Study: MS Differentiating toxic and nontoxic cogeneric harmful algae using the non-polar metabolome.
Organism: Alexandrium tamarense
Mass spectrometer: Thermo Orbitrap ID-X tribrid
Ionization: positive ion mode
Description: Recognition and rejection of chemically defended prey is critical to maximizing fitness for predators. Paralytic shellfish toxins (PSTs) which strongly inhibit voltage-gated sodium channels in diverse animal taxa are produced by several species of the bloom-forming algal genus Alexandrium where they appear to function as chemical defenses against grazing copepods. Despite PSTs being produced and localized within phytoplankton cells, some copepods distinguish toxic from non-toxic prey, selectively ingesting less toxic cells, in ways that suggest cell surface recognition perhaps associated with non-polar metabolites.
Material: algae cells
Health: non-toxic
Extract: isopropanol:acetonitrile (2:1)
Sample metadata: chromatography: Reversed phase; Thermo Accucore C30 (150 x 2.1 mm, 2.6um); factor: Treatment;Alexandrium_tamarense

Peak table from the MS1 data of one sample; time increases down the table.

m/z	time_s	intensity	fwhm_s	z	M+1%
866.614	152	5.4e5	3	1	45
666.515	152	4.8e5	3	1	39
836.544	152	3.9e5	6	1	50
936.575	152	3.5e5	6	-	-
998.693	152	3.4e5	5	1	53
762.552	152	3.3e5	5	-	-
466.410	152	3.5e6	3	1	29
764.510	152	3.3e6	3	1	47
728.510	152	1.8e6	4	1	53
860.625	152	1.2e6	3	1	58
471.366	152	5.9e5	4	1	29
950.635	152	5.5e5	5	1	51
962.648	153	1.5e6	3	1	68
917.591	153	8.4e5	4	1	40
934.617	153	7.8e5	4	1	55
494.442	153	5.0e5	3	1	31
802.510	153	3.8e5	7	-	-
714.446	154	2.2e6	3	1	30
312.326	154	2.1e6	4	1	18
608.473	154	1.0e6	3	1	30
522.436	154	8.8e5	3	1	36
882.609	154	7.5e5	4	1	54
622.489	154	4.2e5	3	1	48
386.327	154	4.0e5	3	-	-
841.579	154	3.3e5	3	-	-
744.584	154	3.2e5	3	-	-
422.384	154	2.0e6	3	1	21
628.473	154	8.6e5	3	1	48
405.357	154	8.3e5	3	1	19
450.415	154	5.9e5	3	-	-
934.553	154	3.7e5	3	1	49
891.559	154	3.5e5	3	1	50
881.648	154	3.4e5	4	1	61
492.462	154	3.3e5	3	-	-
830.578	155	2.1e6	6	1	54
802.477	155	1.1e6	4	1	51
956.646	155	1.0e6	7	1	56
427.339	155	8.1e5	4	-	-
863.615	155	4.9e5	2	1	54
1050.688	155	4.7e5	3	1	61
584.418	155	2.3e6	7	1	21
848.589	155	2.0e6	4	-	-
790.574	155	7.4e5	9	-	-
834.609	155	7.3e5	4	1	55
1880.026	155	5.7e5	3	1	120
922.552	155	4.9e5	4	1	52
700.455	155	4.6e5	3	1	49
311.237	155	4.5e5	3	-	-
898.641	155	4.4e5	3	1	59
1002.688	155	4.3e5	7	1	73
840.620	155	4.0e5	4	1	52
776.462	156	3.4e6	4	1	42
852.599	156	2.2e6	3	1	48
974.584	156	1.7e6	3	1	63
1875.071	156	1.6e6	3	1	115
776.567	156	7.7e5	4	1	43
972.549	156	5.9e5	4	1	87
822.528	156	5.9e5	9	1	73
1004.719	156	5.8e5	4	1	84
396.326	156	5.1e5	3	1	36
792.563	156	3.8e5	6	1	56
829.477	156	3.3e5	7	1	50
766.526	156	1.5e6	3	1	49
378.358	156	1.4e6	3	1	26
578.406	156	1.3e6	3	1	38
546.437	156	6.2e5	4	1	39
913.623	156	6.1e5	4	1	35
850.529	156	6.1e5	3	1	51
383.313	156	5.0e5	3	-	-
656.531	156	4.9e5	3	1	28
990.666	156	4.6e5	3	1	83
1019.495	156	3.8e5	4	1	68
678.494	156	3.7e5	4	1	50
605.420	156	3.5e5	4	-	-
802.547	156	3.3e5	7	1	55
173.448	156	3.3e5	2	-	-
578.463	156	3.3e5	3	-	-
806.557	157	2.8e6	3	1	52
828.547	157	1.2e6	3	1	41
826.604	157	1.1e6	4	-	-
361.331	157	1.0e6	3	1	24
749.797	157	8.0e5	3	1	42
780.599	157	6.6e5	3	1	45
406.389	157	5.3e5	3	-	-
896.555	157	5.0e5	4	1	59
564.447	157	4.9e5	3	-	-
758.484	157	3.2e5	4	-	-
436.342	157	1.9e6	3	1	32
478.389	157	1.3e6	3	1	24
414.442	157	7.5e5	2	-	-
871.590	157	6.5e5	3	1	46
386.411	157	5.9e5	2	-	-
492.405	157	5.6e5	3	-	-
612.505	157	4.4e5	2	-	-
450.379	157	4.3e5	4	-	-
910.571	157	3.7e5	9	1	60
363.335	158	3.2e6	2	1	18
744.541	158	3.1e6	3	1	45
704.510	158	1.6e6	3	1	42
385.390	158	1.5e6	3	1	25
478.410	158	1.5e6	3	1	23
455.334	158	1.4e6	3	1	24
413.266	158	1.2e6	3	1	26
789.636	158	9.4e5	3	1	54
753.612	158	8.5e5	3	-	-
848.513	158	8.2e5	2	1	51
826.532	158	7.2e5	4	1	38
643.436	158	6.5e5	4	-	-
726.672	158	4.5e5	3	-	-
644.439	158	4.5e5	3	-	-
399.406	158	3.5e5	2	-	-
483.366	158	3.5e5	2	-	-
936.569	159	3.0e6	3	1	65
703.680	159	1.9e6	2	1	51
912.620	159	1.0e6	5	-	-
877.543	159	7.5e5	3	1	57
342.350	159	7.2e5	4	-	-
702.214	159	7.0e5	3	-	-
1878.091	159	6.7e5	3	-	-
284.295	159	6.0e5	2	-	-
827.608	159	6.0e5	4	-	-
882.550	159	3.7e5	6	-	-
1271.886	159	3.3e5	2	-	-
733.465	159	7.8e5	5	1	36
953.582	159	6.3e5	5	-	-
922.560	159	5.5e5	7	-	-
931.541	159	3.9e5	5	-	-
884.565	159	3.6e5	7	-	-
924.557	159	3.6e5	7	-	-
990.703	160	1.6e6	4	1	82
1879.604	160	1.4e6	4	1	78
869.574	160	7.5e5	7	-	-
769.489	160	5.3e5	6	1	70
956.929	160	3.6e5	4	-	-
728.510	160	2.8e6	4	1	57
607.436	160	1.7e6	4	1	40
333.242	160	1.2e6	4	-	-
1032.662	160	1.0e6	4	1	61
853.579	160	4.7e5	3	-	-
940.317	160	3.5e5	4	-	-
789.571	161	2.9e6	6	1	23
875.584	161	1.2e6	3	1	51
1709.012	161	7.5e5	4	1	72
868.570	161	7.4e5	7	-	-
756.541	161	4.1e5	6	-	-
859.560	161	3.3e5	3	-	-
766.583	161	2.9e6	3	1	46
1018.646	161	1.0e6	5	1	64
808.572	161	6.4e5	2	-	-
938.636	161	5.7e5	6	-	-
880.540	161	5.2e5	4	1	65
922.605	161	5.2e5	5	1	60
880.594	161	4.5e5	6	-	-
923.563	161	3.8e5	6	-	-
858.557	161	3.6e5	3	-	-
969.497	161	3.5e5	6	-	-
977.603	162	2.3e6	6	1	30
368.425	162	2.2e6	4	1	24
976.651	162	1.4e6	3	1	66
1884.057	162	1.0e6	5	1	102
900.599	162	6.0e5	3	1	81
974.619	162	4.4e5	6	1	70
970.500	162	3.9e5	5	-	-
632.473	162	3.7e5	3	-	-
842.541	162	3.3e5	4	-	-
628.478	162	3.2e6	4	1	43
820.572	162	1.2e6	3	1	78
840.620	162	8.7e5	3	1	41
724.557	162	7.5e5	3	1	54
1004.682	162	5.6e5	3	1	46
655.489	162	4.6e5	3	-	-
864.599	162	3.6e5	3	-	-
561.415	162	3.5e5	2	-	-
910.641	162	3.5e5	8	1	67
611.452	162	3.4e5	3	-	-
780.541	162	3.2e5	2	-	-
633.434	163	1.8e6	4	1	37
770.557	163	1.8e6	3	1	59
984.677	163	1.2e6	8	1	84
656.510	163	1.0e6	3	1	39
800.567	163	9.6e5	3	1	49
698.557	163	9.1e5	3	1	41
974.564	163	7.7e5	6	1	56
712.572	163	6.0e5	3	-	-
492.405	163	5.8e5	3	1	52
810.573	163	5.3e5	4	1	54
593.441	163	5.3e5	4	-	-
638.520	163	4.2e5	3	-	-
968.682	163	3.9e5	10	-	-
480.426	163	3.3e5	2	-	-
973.569	163	3.3e5	2	-	-
413.266	164	2.9e6	3	1	22
393.298	164	2.4e6	3	1	24
625.425	164	2.2e6	4	1	44
416.373	164	2.1e6	3	-	-
436.342	164	1.9e6	3	1	30
388.342	164	1.0e6	8	1	26
478.389	164	9.8e5	4	1	28
434.384	164	8.9e5	3	-	-
1276.705	164	8.4e5	3	1	58
816.590	164	7.2e5	2	-	-
458.420	164	6.5e5	3	-	-
1315.866	164	6.1e5	2	-	-
1000.648	164	5.5e5	3	-	-
259.190	164	5.5e5	8	-	-
279.159	164	5.1e5	10	-	-
472.436	164	4.1e5	8	1	50
782.485	164	3.5e5	5	1	56
1020.713	164	3.3e5	3	1	62
666.369	164	1.7e6	3	1	33
888.656	164	1.4e6	4	1	58
565.404	164	7.7e5	4	1	56
665.418	164	6.5e5	2	1	50
788.678	164	5.2e5	2	-	-
714.552	164	3.6e5	3	1	55
582.407	164	3.6e5	8	-	-
643.293	165	2.9e6	2	1	41
708.415	165	2.6e6	3	1	36
621.311	165	2.4e6	3	1	40
746.596	165	2.1e6	2	-	-
722.431	165	1.8e6	3	1	45
739.606	165	1.6e6	2	-	-
777.456	165	1.5e6	2	-	-
741.640	165	1.2e6	2	-	-
402.339	165	1.0e6	2	-	-
759.651	165	1.0e6	2	-	-
764.606	165	1.0e6	2	-	-
359.316	165	9.1e5	3	1	18
954.667	165	7.2e5	6	1	65
702.552	165	7.1e5	3	1	34
647.449	165	5.6e5	2	-	-
376.342	165	5.6e5	3	-	-
694.465	165	4.6e5	3	-	-
341.305	165	4.5e5	3	-	-
724.536	165	3.8e5	3	-	-
396.347	165	1.8e6	3	1	37
764.568	165	9.6e5	3	1	41
660.462	165	6.4e5	4	1	63
680.531	165	6.0e5	5	-	-
710.499	165	3.6e5	7	-	-
760.500	166	1.5e6	4	1	52
1150.794	166	1.1e6	3	1	87
904.524	166	1.0e6	4	1	47
732.541	166	1.0e6	3	1	59
1715.034	166	7.8e5	3	1	121
862.583	166	3.9e5	2	-	-
804.492	166	3.5e5	3	-	-
749.460	166	7.4e5	3	-	-
622.447	166	6.0e5	5	-	-
1538.966	166	4.6e5	3	-	-
798.588	166	4.6e5	6	-	-
768.541	166	4.1e5	4	-	-
740.487	166	3.4e5	3	-	-
767.474	167	2.6e6	4	1	60
868.594	167	1.5e6	4	1	80
1741.050	167	1.5e6	3	1	156
810.515	167	6.5e5	3	-	-
642.494	167	5.1e5	6	-	-
257.190	167	4.3e5	3	-	-
373.322	167	3.7e5	6	-	-
854.578	167	2.7e6	4	1	59
810.496	167	1.9e6	4	1	50
811.511	167	1.9e6	4	-	-
886.583	167	1.2e6	5	1	58
173.448	167	1.1e6	4	-	-
848.625	167	9.9e5	3	1	42
749.463	167	8.7e5	2	-	-
864.575	167	8.5e5	3	1	45
852.620	167	6.9e5	3	-	-
587.410	167	6.4e5	4	-	-
809.500	167	6.3e5	3	-	-
840.562	167	5.8e5	3	-	-
790.784	167	4.9e5	4	-	-
1576.964	167	4.9e5	3	-	-
778.290	167	4.4e5	4	-	-
825.526	167	3.8e5	3	-	-
798.515	167	3.6e5	3	-	-
662.500	167	3.5e5	5	-	-
794.556	168	2.8e6	3	1	44
173.449	168	8.3e5	10	-	-
750.465	168	7.3e5	3	-	-
844.593	168	6.6e5	4	-	-
728.568	168	6.4e5	4	-	-
805.565	168	6.4e5	4	-	-
956.682	168	5.8e5	6	1	76
754.477	168	5.6e5	4	-	-
972.713	168	4.4e5	3	-	-
919.590	168	3.9e5	4	-	-
805.429	168	8.2e5	6	1	52
979.539	168	7.2e5	3	1	49
338.342	168	4.8e5	5	-	-
844.557	168	3.9e5	6	1	78
1518.955	168	3.4e5	5	-	-
787.554	169	7.0e5	4	-	-
846.588	169	6.1e5	3	-	-
889.535	169	4.6e5	6	-	-
950.584	170	2.6e6	3	1	56
416.373	170	2.2e6	3	1	25
436.342	170	1.6e6	3	-	-
478.389	170	8.6e5	3	-	-
850.583	170	8.1e5	4	-	-
934.641	170	6.7e5	3	1	61
1418.924	170	4.7e5	3	-	-
492.405	170	4.5e5	2	-	-
367.336	170	4.0e5	3	-	-
700.536	170	1.2e6	4	1	42
1006.698	170	9.9e5	4	1	65
946.640	171	1.2e6	3	1	68
734.557	171	8.4e5	4	1	44
1744.065	171	6.9e5	6	-	-
550.468	171	5.9e5	3	-	-
706.526	171	4.0e5	3	-	-
940.651	171	1.6e6	5	1	66
784.573	171	1.4e6	5	1	49
904.724	171	1.0e6	4	1	45
770.557	171	8.0e5	4	-	-
1020.713	171	7.8e5	4	1	47
1542.997	171	4.4e5	4	1	128
750.552	172	3.0e6	4	1	54
792.825	172	6.7e5	4	-	-
624.462	172	5.6e5	4	-	-
780.282	172	5.0e5	3	-	-
746.558	172	4.9e5	4	-	-
898.641	172	3.7e5	2	-	-
1935.165	172	2.9e6	4	1	118
870.609	172	1.8e6	4	1	57
751.478	172	1.1e6	3	-	-
635.467	172	7.8e5	4	1	65
983.574	172	7.8e5	6	-	-
807.445	172	6.6e5	6	-	-
589.425	172	6.4e5	4	-	-
827.542	172	6.1e5	4	1	60
1060.694	172	5.5e5	4	-	-
828.563	172	5.1e5	3	1	50
1046.677	172	4.8e5	4	1	65
1583.028	172	3.4e5	4	1	149
688.536	173	3.2e6	4	1	37
769.489	173	2.8e6	4	1	75
340.357	173	2.0e6	4	1	30
850.560	173	1.9e6	4	-	-
868.651	173	6.7e5	4	-	-
842.579	173	6.1e5	3	-	-
752.472	173	4.1e5	4	-	-
866.672	173	3.8e5	4	-	-
829.602	173	3.4e5	4	-	-
744.541	173	2.7e6	3	1	51
856.594	173	2.6e6	4	1	52
905.575	173	1.6e6	3	1	47
1004.631	173	1.4e6	5	1	58
766.583	173	1.4e6	3	1	45
173.448	173	1.1e6	4	-	-
812.512	173	1.0e6	7	1	52
930.540	173	5.7e5	3	-	-
852.557	173	5.3e5	6	1	66
1851.253	173	4.2e5	4	-	-
835.603	173	4.1e5	5	-	-
871.590	173	3.5e5	6	-	-
988.599	174	2.8e6	3	1	45
888.599	174	1.2e6	3	-	-
840.641	174	7.2e5	3	-	-
726.552	174	6.1e5	2	-	-
984.577	174	6.1e5	6	-	-
808.448	174	4.8e5	5	-	-
800.531	174	4.5e5	5	-	-
592.478	174	3.8e5	2	-	-
1750.036	175	1.4e6	6	1	91
975.667	175	1.3e6	3	1	67
788.567	175	1.3e6	3	-	-
908.625	175	8.2e5	3	1	33
984.677	175	7.5e5	5	1	67
851.563	175	7.1e5	7	1	44
712.515	175	7.0e5	4	1	59
754.604	175	7.0e5	2	1	52
696.520	175	5.7e5	3	-	-
776.233	175	4.6e5	3	-	-
902.614	175	4.5e5	7	-	-
777.233	175	4.5e5	2	-	-
810.588	175	4.0e5	4	-	-
228.196	175	3.6e5	2	-	-
803.586	175	3.3e5	6	-	-
831.492	175	1.3e6	4	1	43
830.578	175	1.2e6	4	1	56
1000.599	175	9.5e5	4	1	68
806.509	175	6.8e5	3	-	-
1518.954	175	4.6e5	3	-	-
458.420	176	3.3e5	5	-	-
854.635	176	3.2e6	3	1	44
436.342	176	1.0e6	9	1	34
416.373	176	8.6e5	3	1	21
958.698	176	8.4e5	7	1	54
875.636	177	1.4e6	3	1	60
780.493	177	8.8e5	4	1	52
825.584	177	6.9e5	3	1	68
478.389	177	5.2e5	7	-	-
492.405	177	3.5e5	7	-	-
796.615	177	1.9e6	3	1	40
413.421	177	1.2e6	3	1	20
506.442	177	1.1e6	3	-	-
759.661	177	1.1e6	6	1	61
832.572	177	8.2e5	4	1	45
